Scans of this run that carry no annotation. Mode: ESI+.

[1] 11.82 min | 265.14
mz | rel_int
195.014 | 40
205.121 | 73
207.085 | 103
219.130 | 145
220.133 | 53
221.110 | 46
223.173 | 59
229.173 | 88
237.115 | 139
247.070 | 999
248.094 | 72

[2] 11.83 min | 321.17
mz | rel_int
257.127 | 76
261.051 | 69
275.080 | 105
276.309 | 42
277.002 | 67
285.146 | 149
293.110 | 91
303.064 | 999
304.045 | 74

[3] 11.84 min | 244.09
mz | rel_int
171.951 | 307
173.032 | 999
184.014 | 40
198.046 | 223
199.042 | 973
200.109 | 182
201.052 | 821
202.187 | 50
216.072 | 181
216.949 | 114
223.277 | 50
226.063 | 619
226.992 | 546

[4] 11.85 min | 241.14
mz | rel_int
181.126 | 108
182.916 | 60
194.922 | 148
196.098 | 49
198.962 | 75
205.068 | 63
213.070 | 150
223.094 | 999
223.973 | 75

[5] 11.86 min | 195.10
mz | rel_int
134.925 | 79
148.978 | 224
152.993 | 158
167.031 | 70
177.003 | 999

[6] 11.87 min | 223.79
mz | rel_int
128.106 | 51
135.002 | 44
147.954 | 45
149.140 | 68
162.980 | 223
164.045 | 77
164.978 | 76
166.079 | 49
176.972 | 193
178.035 | 107
179.087 | 81
179.999 | 65
181.071 | 166
181.981 | 72
182.923 | 56
187.116 | 64
191.107 | 43
195.137 | 138
196.162 | 88
205.101 | 999
206.022 | 502
207.200 | 94

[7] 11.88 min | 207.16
mz | rel_int
88.874 | 161
123.017 | 49
130.905 | 63
132.928 | 323
144.943 | 304
146.937 | 58
149.055 | 76
150.975 | 739
161.049 | 191
162.020 | 56
163.171 | 45
164.994 | 140
171.141 | 76
179.026 | 178
189.024 | 999
190.084 | 69
195.101 | 64

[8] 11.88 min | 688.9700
mz | rel_int
415.210 | 42
469.375 | 42
560.191 | 73
571.406 | 43
583.387 | 52
609.221 | 80
614.314 | 57
626.767 | 40
627.379 | 80
628.321 | 44
629.414 | 47
635.135 | 77
638.078 | 52
643.235 | 48
644.309 | 207
645.382 | 119
652.161 | 120
653.141 | 101
656.334 | 44
656.928 | 70
657.539 | 64
659.018 | 42
660.063 | 58
668.160 | 73
670.128 | 999
671.171 | 710
680.080 | 101

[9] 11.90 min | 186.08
mz | rel_int
125.943 | 249
126.878 | 79
137.975 | 93
140.186 | 80
141.926 | 116
143.972 | 283
157.936 | 117
167.941 | 999
169.056 | 53

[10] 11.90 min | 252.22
mz | rel_int
192.144 | 94
193.123 | 43
206.045 | 125
207.001 | 468
208.105 | 115
210.041 | 72
224.028 | 72
234.074 | 999
235.108 | 155

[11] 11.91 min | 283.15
mz | rel_int
220.230 | 50
223.105 | 82
229.183 | 43
237.083 | 133
239.175 | 52
241.087 | 45
247.057 | 171
255.094 | 74
265.050 | 999
266.083 | 60

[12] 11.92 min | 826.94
mz | rel_int
374.880 | 48
582.410 | 72
620.247 | 50
635.351 | 54
640.829 | 63
650.413 | 53
660.568 | 52
664.246 | 83
675.582 | 56
691.479 | 103
697.199 | 97
720.243 | 79
763.146 | 106
765.198 | 138
766.208 | 81
770.660 | 81
773.432 | 117
781.806 | 58
782.451 | 216
783.244 | 115
791.423 | 65
792.135 | 66
803.317 | 53
804.877 | 64
807.646 | 143
808.326 | 999
809.305 | 627
818.647 | 72

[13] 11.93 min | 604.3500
mz | rel_int
305.162 | 50
371.150 | 52
437.253 | 45
481.265 | 80
542.233 | 62
544.257 | 41
558.203 | 58
560.237 | 110
568.255 | 87
569.264 | 60
586.111 | 458
587.124 | 999

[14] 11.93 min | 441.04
mz | rel_int
377.137 | 65
379.374 | 56
380.980 | 45
386.966 | 53
395.003 | 161
396.125 | 112
397.216 | 61
397.935 | 52
404.163 | 87
405.042 | 286
422.139 | 588
423.112 | 999
424.096 | 69

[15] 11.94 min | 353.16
mz | rel_int
292.887 | 47
306.999 | 152
308.195 | 69
309.174 | 59
316.968 | 206
334.257 | 156
335.143 | 999
336.092 | 101

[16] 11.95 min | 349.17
mz | rel_int
285.221 | 69
289.030 | 70
303.213 | 121
304.275 | 50
305.256 | 72
313.073 | 174
317.025 | 46
321.251 | 43
330.293 | 96
331.196 | 999
332.059 | 85

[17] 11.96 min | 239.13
mz | rel_int
165.015 | 58
175.122 | 42
177.069 | 40
179.160 | 109
181.081 | 82
193.025 | 171
195.140 | 58
197.038 | 156
203.105 | 90
207.139 | 50
211.166 | 101
221.023 | 999
222.151 | 81

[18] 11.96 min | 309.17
mz | rel_int
116.925 | 96
175.046 | 110
221.083 | 49
233.072 | 60
245.147 | 42
249.095 | 48
250.864 | 49
262.182 | 319
263.231 | 204
265.205 | 64
273.053 | 158
281.115 | 68
290.282 | 130
291.107 | 999
291.989 | 79

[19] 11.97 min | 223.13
mz | rel_int
149.033 | 41
163.027 | 150
164.946 | 79
167.086 | 42
177.043 | 178
181.109 | 79
205.072 | 999

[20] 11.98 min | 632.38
mz | rel_int
283.013 | 115
305.118 | 263
327.122 | 112
349.197 | 181
393.225 | 213
431.354 | 57
437.208 | 270
481.094 | 111
550.109 | 56
552.532 | 56
570.345 | 128
571.113 | 53
579.281 | 51
587.112 | 750
588.052 | 148
589.408 | 41
595.848 | 47
596.950 | 59
599.722 | 40
604.354 | 43
614.193 | 999
615.086 | 330

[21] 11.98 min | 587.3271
mz | rel_int
261.165 | 45
283.132 | 53
305.285 | 141
349.112 | 114
393.140 | 153
401.303 | 48
437.256 | 223
481.258 | 51
525.205 | 57
526.659 | 43
528.247 | 44
541.632 | 77
543.285 | 96
544.332 | 72
550.319 | 56
551.145 | 195
552.334 | 73
555.112 | 78
568.437 | 265
569.166 | 999
570.221 | 377
578.664 | 61

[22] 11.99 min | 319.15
mz | rel_int
231.274 | 45
241.145 | 49
255.138 | 64
259.110 | 63
273.097 | 132
275.142 | 97
283.129 | 152
287.102 | 43
291.135 | 92
301.075 | 999
302.092 | 78

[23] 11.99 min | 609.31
mz | rel_int
287.194 | 124
331.304 | 77
345.187 | 50
389.214 | 110
433.233 | 349
434.220 | 84
477.137 | 262
478.195 | 49
481.130 | 49
521.142 | 106
554.896 | 52
563.251 | 101
565.263 | 117
566.322 | 66
567.579 | 42
573.130 | 134
574.109 | 51
582.345 | 42
591.119 | 999
591.705 | 90
592.289 | 188
600.146 | 116

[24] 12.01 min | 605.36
mz | rel_int
393.083 | 42
438.288 | 48
561.144 | 54
569.063 | 106
569.973 | 63
587.169 | 724
588.111 | 999
595.821 | 44

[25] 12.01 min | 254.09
mz | rel_int
114.848 | 102
157.975 | 116
161.934 | 50
179.963 | 200
194.017 | 45
208.177 | 56
235.026 | 78
236.102 | 999
237.003 | 94
254.089 | 158

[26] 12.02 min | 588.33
mz | rel_int
239.042 | 57
262.256 | 42
305.237 | 42
349.130 | 63
350.180 | 53
393.201 | 151
394.239 | 67
432.247 | 42
438.193 | 61
525.332 | 45
527.205 | 90
534.840 | 45
542.236 | 45
544.234 | 160
545.125 | 69
552.166 | 137
553.075 | 134
569.372 | 67
570.199 | 999
571.185 | 285
578.948 | 68
579.784 | 40

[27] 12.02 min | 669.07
mz | rel_int
231.138 | 46
540.309 | 48
586.183 | 50
592.186 | 61
605.326 | 63
606.306 | 100
607.243 | 69
622.174 | 42
624.192 | 156
625.143 | 105
632.150 | 141
632.999 | 235
634.174 | 56
634.704 | 41
650.129 | 500
651.107 | 999
652.067 | 97
657.092 | 45
659.461 | 48
660.615 | 43

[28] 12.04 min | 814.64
mz | rel_int
317.240 | 46
339.009 | 62
388.327 | 45
570.363 | 52
575.832 | 91
602.247 | 71
618.143 | 44
623.169 | 48
651.980 | 58
654.282 | 53
678.000 | 52
686.229 | 72
704.418 | 52
719.312 | 46
730.459 | 62
733.845 | 52
734.452 | 114
739.112 | 70
752.147 | 142
761.108 | 83
768.126 | 62
770.405 | 93
778.084 | 136
778.947 | 132
784.717 | 56
795.776 | 271
796.326 | 999
797.187 | 457

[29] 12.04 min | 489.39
mz | rel_int
157.973 | 85
243.202 | 70
261.092 | 86
296.130 | 65
366.306 | 51
376.217 | 352
394.192 | 337
407.174 | 44
412.195 | 142
427.100 | 60
429.147 | 56
430.310 | 301
431.186 | 48
443.312 | 105
444.282 | 83
445.255 | 84
446.032 | 105
453.104 | 228
454.389 | 103
461.154 | 73
471.139 | 999
472.143 | 413
473.223 | 41
479.663 | 46
480.296 | 70

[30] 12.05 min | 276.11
mz | rel_int
216.054 | 152
220.186 | 73
230.093 | 193
231.001 | 85
232.148 | 137
234.092 | 124
248.051 | 153
258.044 | 999
259.099 | 126

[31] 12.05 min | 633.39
mz | rel_int
216.975 | 55
239.023 | 145
262.193 | 48
283.253 | 50
305.264 | 60
349.174 | 114
350.290 | 162
393.184 | 251
394.177 | 225
437.042 | 55
438.281 | 73
551.168 | 72
558.831 | 50
569.110 | 64
571.316 | 44
573.391 | 50
579.024 | 69
587.105 | 303
588.080 | 512
589.134 | 293
590.073 | 74
597.033 | 213
604.686 | 45
611.052 | 75
615.181 | 999
616.163 | 372
624.304 | 75
624.897 | 48

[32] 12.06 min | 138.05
mz | rel_int
92.872 | 58
95.006 | 102
95.926 | 999
96.886 | 249
110.048 | 281
120.031 | 477
120.971 | 135
122.897 | 58

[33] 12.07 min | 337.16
mz | rel_int
187.063 | 149
259.024 | 48
273.087 | 57
275.184 | 78
277.032 | 56
283.210 | 42
291.028 | 141
292.131 | 56
301.133 | 157
305.053 | 111
309.003 | 60
319.069 | 999
320.147 | 90

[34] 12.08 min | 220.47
mz | rel_int
122.108 | 46
134.986 | 62
147.026 | 40
159.032 | 45
159.938 | 77
161.122 | 108
162.080 | 61
164.193 | 49
165.060 | 55
174.116 | 189
175.004 | 172
176.013 | 104
177.095 | 189
177.985 | 236
179.000 | 135
189.169 | 95
191.033 | 40
192.027 | 270
193.069 | 178
201.958 | 999
203.011 | 729
204.062 | 67

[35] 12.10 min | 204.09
mz | rel_int
125.910 | 416
137.973 | 81
144.016 | 60
162.037 | 52
167.944 | 247
175.982 | 71
185.996 | 999
187.014 | 64

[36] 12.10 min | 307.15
mz | rel_int
243.041 | 61
245.197 | 42
247.159 | 55
261.045 | 161
262.070 | 43
265.243 | 67
271.160 | 158
279.256 | 112
288.265 | 122
289.106 | 999
290.048 | 93

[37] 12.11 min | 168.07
mz | rel_int
98.121 | 51
107.978 | 59
123.944 | 54
125.957 | 999
138.111 | 93
139.936 | 124
149.999 | 445
150.946 | 83

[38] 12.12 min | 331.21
mz | rel_int
268.081 | 48
271.125 | 56
285.132 | 170
286.182 | 54
287.299 | 74
295.076 | 109
303.163 | 78
313.108 | 999
314.093 | 137

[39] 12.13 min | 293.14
mz | rel_int
231.105 | 50
247.104 | 172
249.064 | 95
250.989 | 58
257.039 | 102
265.176 | 78
274.166 | 132
275.051 | 999
276.188 | 91

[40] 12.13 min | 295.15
mz | rel_int
161.123 | 45
189.018 | 42
217.163 | 48
231.125 | 53
235.015 | 87
236.932 | 41
248.204 | 109
249.072 | 193
250.132 | 44
251.168 | 47
259.085 | 173
267.105 | 45
276.268 | 140
277.011 | 999
278.048 | 84

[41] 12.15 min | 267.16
mz | rel_int
183.040 | 47
203.095 | 47
207.068 | 70
209.127 | 54
220.980 | 136
223.121 | 55
225.068 | 46
231.000 | 131
239.084 | 75
249.075 | 999
250.127 | 55

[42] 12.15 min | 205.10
mz | rel_int
94.933 | 183
106.980 | 164
144.974 | 92
146.989 | 73
149.044 | 52
158.982 | 212
161.042 | 80
161.929 | 61
163.051 | 407
168.950 | 68
176.998 | 415
187.007 | 999
187.907 | 60

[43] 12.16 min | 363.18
mz | rel_int
299.122 | 49
301.108 | 42
303.177 | 53
309.212 | 55
317.055 | 112
318.047 | 82
319.101 | 55
327.150 | 215
335.115 | 59
344.226 | 100
344.975 | 999
346.006 | 152

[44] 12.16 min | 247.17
mz | rel_int
186.123 | 506
187.078 | 999
201.146 | 60
229.108 | 188
229.988 | 43

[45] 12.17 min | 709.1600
mz | rel_int
513.155 | 43
537.542 | 69
538.981 | 50
563.381 | 47
647.197 | 71
648.309 | 70
659.293 | 54
664.398 | 156
665.386 | 91
672.376 | 77
673.152 | 156
684.019 | 91
690.304 | 400
691.126 | 999
699.457 | 55
700.058 | 65

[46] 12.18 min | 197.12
mz | rel_int
109.029 | 49
135.092 | 135
137.019 | 123
151.140 | 123
154.029 | 40
154.979 | 264
161.140 | 101
169.111 | 126
179.004 | 999

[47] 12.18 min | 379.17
mz | rel_int
315.178 | 40
318.976 | 41
325.185 | 49
333.061 | 127
334.245 | 65
335.196 | 77
343.043 | 217
360.153 | 67
361.129 | 999
362.178 | 69

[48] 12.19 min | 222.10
mz | rel_int
87.918 | 55
116.140 | 42
130.009 | 68
138.157 | 59
148.101 | 308
162.101 | 46
163.021 | 43
176.083 | 89
177.074 | 61
178.073 | 105
180.108 | 114
194.138 | 84
203.109 | 97
204.046 | 999
204.991 | 231

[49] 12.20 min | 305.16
mz | rel_int
155.009 | 903
172.990 | 641
199.060 | 73
217.090 | 923
245.089 | 86
259.120 | 153
260.105 | 40
261.134 | 320
263.139 | 45
269.105 | 81
273.293 | 52
277.264 | 58
286.198 | 173
287.107 | 999
288.031 | 40

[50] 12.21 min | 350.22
mz | rel_int
288.142 | 53
304.206 | 112
305.162 | 892
306.351 | 61
314.260 | 127
315.272 | 79
332.126 | 999
333.151 | 468

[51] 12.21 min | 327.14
mz | rel_int
198.988 | 28
265.226 | 27
267.199 | 61
281.058 | 104
282.082 | 46
283.060 | 39
291.090 | 91
299.205 | 93
309.039 | 668
310.132 | 55
327.142 | 999

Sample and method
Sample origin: Spheciospongia vesparium
MS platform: 7T LTQ FT Ultra, Thermo Fisher Scientific
Sample: material: seawater dissolved organic matter extract; setting: near-shore hard bottom reef; method: reverse phase LC, positive ESI, FT-ICR; treatment: exhalent seawater
Project: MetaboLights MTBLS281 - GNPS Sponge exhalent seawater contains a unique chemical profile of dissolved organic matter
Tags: Coral reef sea water
Repository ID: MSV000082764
